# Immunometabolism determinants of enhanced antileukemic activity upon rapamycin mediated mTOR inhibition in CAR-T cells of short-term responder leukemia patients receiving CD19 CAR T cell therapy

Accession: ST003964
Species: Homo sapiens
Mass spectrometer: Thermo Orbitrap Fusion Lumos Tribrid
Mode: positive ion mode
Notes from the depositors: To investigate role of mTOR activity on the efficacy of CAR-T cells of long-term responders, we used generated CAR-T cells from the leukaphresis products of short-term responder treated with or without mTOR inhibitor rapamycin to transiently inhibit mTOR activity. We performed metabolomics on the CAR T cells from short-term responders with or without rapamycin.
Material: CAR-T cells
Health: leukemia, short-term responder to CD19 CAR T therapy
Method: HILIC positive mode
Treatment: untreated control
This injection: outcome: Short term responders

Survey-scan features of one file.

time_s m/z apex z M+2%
743 295.114 1.3e5 - -
743 496.107 1.2e5 - -
743 352.055 1.1e5 - -
744 349.054 8.0e5 1 -
744 428.017 7.1e5 1 -
744 330.041 4.8e5 1 -
744 194.118 4.1e5 - -
744 137.046 4.0e5 - -
744 131.034 2.3e5 - -
744 120.966 2.3e5 - -
744 85.028 2.1e5 - -
744 497.911 1.3e5 - -
744 465.937 5.2e5 1 -
744 100.022 1.1e5 - -
745 563.913 7.0e5 1 5
745 102.128 6.3e5 - -
745 647.458 1.5e5 1 -
745 179.049 1.4e5 - -
747 336.894 9.4e5 - -
747 213.988 1.4e5 - -
748 116.011 5.0e5 - -
748 448.834 3.8e5 - -
748 294.938 3.6e5 - -
748 392.915 3.2e5 - -
748 140.011 2.7e5 - -
748 311.965 1.7e5 - -
748 409.941 1.7e5 - -
748 351.206 1.5e5 - -
748 490.892 1.2e5 - -
748 507.918 1.1e5 - -
748 120.966 9.6e5 - -
748 124.087 3.0e5 - -
748 378.941 1.7e5 - -
749 433.887 4.1e5 - -
749 514.837 2.8e5 - -
749 106.086 2.8e5 - -
749 400.901 1.5e5 - -
750 102.128 5.5e5 - -
750 218.943 3.4e5 - -
750 414.897 1.6e5 - -
